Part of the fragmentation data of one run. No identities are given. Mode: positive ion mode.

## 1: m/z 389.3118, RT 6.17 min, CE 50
#peak_mz	I (%)
60.0556	100
105.2558	52
165.2104	49
70.7599	49

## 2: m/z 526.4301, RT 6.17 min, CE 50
#peak_mz	I (%)
89.0597	100
151.1199	71
428.9978	68
272.1539	66

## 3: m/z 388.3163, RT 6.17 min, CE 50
#peak_mz	I (%)
89.0597	100
116.9059	56
293.1379	56
79.9489	53

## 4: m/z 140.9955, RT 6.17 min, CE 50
#peak_mz	I (%)
116.9719	100
117.9698	91
83.8874	67

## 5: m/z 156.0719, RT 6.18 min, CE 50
#peak_mz	I (%)
60.0565	100
63.0173	66
109.0632	54
138.0486	32
107.0652	17
91.0397	14
156.0723	10
77.0274	8
78.0673	6

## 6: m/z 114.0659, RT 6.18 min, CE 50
#peak_mz	I (%)
44.0495	100
114.0662	87

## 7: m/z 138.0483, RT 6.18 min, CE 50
#peak_mz	I (%)
91.0397	100
63.0173	83
138.0495	51
89.0416	20
74.8990	16

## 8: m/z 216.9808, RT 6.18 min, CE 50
#peak_mz	I (%)
48.8518	100
65.8019	95
151.4412	94
49.0490	91
78.1025	91
164.4695	90
115.4675	87
107.9774	84
147.3734	80
136.1982	79
61.2775	78

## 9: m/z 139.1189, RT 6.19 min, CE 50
#peak_mz	I (%)
139.1229	100
92.1104	29
50.0553	7
111.0923	7

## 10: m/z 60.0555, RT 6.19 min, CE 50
#peak_mz	I (%)
44.0324	100
44.0260	67
54.8935	53
51.5925	50

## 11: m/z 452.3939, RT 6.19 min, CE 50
#peak_mz	I (%)
393.5785	100
102.2810	95
89.0600	95
119.3465	94
104.9894	92
266.6508	91
109.3176	88
141.5659	87
66.2255	86
102.5455	83

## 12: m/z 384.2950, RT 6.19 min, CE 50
#peak_mz	I (%)
59.0493	100
133.1144	77
347.0965	75
86.1703	74
71.2185	72
164.3294	71

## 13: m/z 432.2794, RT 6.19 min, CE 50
#peak_mz	I (%)
289.8522	100
127.8373	88
70.0740	86
62.0304	83
66.0315	82
57.0316	77
214.7567	76

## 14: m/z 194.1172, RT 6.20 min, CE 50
#peak_mz	I (%)
135.0440	100
194.1176	60
58.0649	28
107.0494	24
52.9913	6

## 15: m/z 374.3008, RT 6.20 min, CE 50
#peak_mz	I (%)
181.9807	100
226.0667	93
179.8599	87
76.9731	77

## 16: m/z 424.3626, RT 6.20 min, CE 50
#peak_mz	I (%)
162.1397	100
245.1300	92
89.0597	89
53.0260	87

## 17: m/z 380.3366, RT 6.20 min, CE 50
#peak_mz	I (%)
94.3455	100
171.3460	96

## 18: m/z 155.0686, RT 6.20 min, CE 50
#peak_mz	I (%)
59.0533	100
86.1096	85
49.9761	80
132.0721	79
63.0172	79

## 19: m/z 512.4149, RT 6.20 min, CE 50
#peak_mz	I (%)
89.0602	100
233.2530	83
266.8232	77
101.9439	73

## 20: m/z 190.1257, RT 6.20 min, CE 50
#peak_mz	I (%)
97.0075	100
110.7262	94
75.3646	90

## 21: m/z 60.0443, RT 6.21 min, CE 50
#peak_mz	I (%)
43.0290	100
43.0178	27

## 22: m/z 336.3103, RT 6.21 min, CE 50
#peak_mz	I (%)
162.3606	100
139.8604	96
222.3809	93
53.2017	90
116.8017	90
66.0846	85

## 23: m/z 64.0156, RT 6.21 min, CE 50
#peak_mz	I (%)
56.7847	100

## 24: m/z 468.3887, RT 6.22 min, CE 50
#peak_mz	I (%)
406.9330	100
72.6967	98
56.2844	97
89.0599	93
148.4173	92
305.4962	88
161.3961	86
265.6660	84
175.3561	80

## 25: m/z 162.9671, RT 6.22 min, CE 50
#peak_mz	I (%)
63.6389	100
81.9319	100
43.6768	99
43.0151	91
69.1082	88
121.1941	88

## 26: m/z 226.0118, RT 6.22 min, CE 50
#peak_mz	I (%)
209.9236	100
53.3884	74
83.4163	72

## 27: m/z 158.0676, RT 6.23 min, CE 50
#peak_mz	I (%)
60.0564	100
111.0585	47
53.0831	46
59.0328	39

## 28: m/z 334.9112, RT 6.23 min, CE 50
#peak_mz	I (%)
118.8727	100
77.8183	96
82.2585	95
209.8271	90

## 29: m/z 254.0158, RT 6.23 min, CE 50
#peak_mz	I (%)
53.7972	100
58.5239	96
77.0128	93

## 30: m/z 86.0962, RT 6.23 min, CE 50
#peak_mz	I (%)
86.0965	100

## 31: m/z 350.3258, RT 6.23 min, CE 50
#peak_mz	I (%)
78.8093	100
132.4423	93
225.8928	91
287.3087	87
133.5696	83

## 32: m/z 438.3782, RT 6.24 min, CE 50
#peak_mz	I (%)
89.0596	100
162.8807	59
118.1030	59
137.9916	57
402.3160	55
280.8397	54
265.3315	53
111.0712	48

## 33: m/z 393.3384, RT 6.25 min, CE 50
#peak_mz	I (%)
323.2560	100
274.0873	62
142.7954	60
381.4994	59
197.8612	55

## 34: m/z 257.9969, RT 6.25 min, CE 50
#peak_mz	I (%)
99.1019	100
149.1530	92
228.1235	85
111.9143	84
80.9251	82
67.0696	81
230.7858	81
113.0573	81
100.8558	80
55.0369	78
70.9041	76
150.1276	75
245.2805	75
141.1321	73
113.1352	73
178.2235	73
177.8382	72
203.1816	72
67.0640	71
153.0125	71
215.2520	69
55.0335	68
102.9194	66
67.0362	66
125.8768	65
175.0506	65
191.1423	64
243.0245	63

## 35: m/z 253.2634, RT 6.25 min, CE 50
#peak_mz	I (%)
253.2643	100
75.5638	26
51.4129	23
145.7844	23

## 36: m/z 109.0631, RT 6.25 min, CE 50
#peak_mz	I (%)
63.0174	100
60.0567	57

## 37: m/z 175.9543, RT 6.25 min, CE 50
#peak_mz	I (%)
55.9858	100
121.6165	87

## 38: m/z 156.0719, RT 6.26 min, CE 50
#peak_mz	I (%)
60.0565	100
63.0173	57
109.0632	54
138.0485	36
107.0654	18
91.0396	10
156.0721	9
77.0274	7
78.0671	7
89.0421	3

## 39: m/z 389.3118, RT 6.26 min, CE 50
#peak_mz	I (%)
60.0556	100
62.8458	34
97.3890	33
161.2085	31
167.4891	31
55.3335	27
66.6726	27

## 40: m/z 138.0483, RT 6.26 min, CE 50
#peak_mz	I (%)
91.0395	100
63.0173	88
138.0482	59
45.9828	34
61.0016	15
60.0435	13
89.0416	12
71.0026	12

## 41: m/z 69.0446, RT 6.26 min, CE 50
#peak_mz	I (%)
69.0446	100
46.3708	11

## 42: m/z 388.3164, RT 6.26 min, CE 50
#peak_mz	I (%)
228.4235	100
240.3733	84
57.7797	79
161.5292	79
97.5115	76

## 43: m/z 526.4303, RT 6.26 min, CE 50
#peak_mz	I (%)
89.0601	100
298.5813	89
131.4770	70
386.2660	67
286.0502	66

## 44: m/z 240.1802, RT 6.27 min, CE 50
#peak_mz	I (%)
50.5453	100
58.2226	91
95.0798	87

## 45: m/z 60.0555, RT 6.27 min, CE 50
#peak_mz	I (%)
60.0555	100
43.0290	16
43.0178	5

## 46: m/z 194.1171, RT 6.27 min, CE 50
#peak_mz	I (%)
135.0441	100
194.1173	77
58.0650	31
107.0492	25
121.0251	7

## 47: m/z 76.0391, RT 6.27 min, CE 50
#peak_mz	I (%)
76.0393	100
66.2829	41

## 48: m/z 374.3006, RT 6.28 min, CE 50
#peak_mz	I (%)
238.9011	100
69.5689	91
109.2145	91
149.3679	90
183.8446	83
172.5989	79

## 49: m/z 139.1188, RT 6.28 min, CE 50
#peak_mz	I (%)
92.1102	100
121.0399	39
98.0968	27
113.0736	21
70.9172	20
122.0165	17

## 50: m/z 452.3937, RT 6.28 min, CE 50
#peak_mz	I (%)
89.0594	100
81.8861	59
136.9111	53
189.0703	51
158.9098	50

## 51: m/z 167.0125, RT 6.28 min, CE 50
#peak_mz	I (%)
84.9600	100
82.7263	53
80.8456	49
48.0869	45
42.2427	45

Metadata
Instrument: Thermo Orbitrap Exploris 240
Sample: run type: blank
Project: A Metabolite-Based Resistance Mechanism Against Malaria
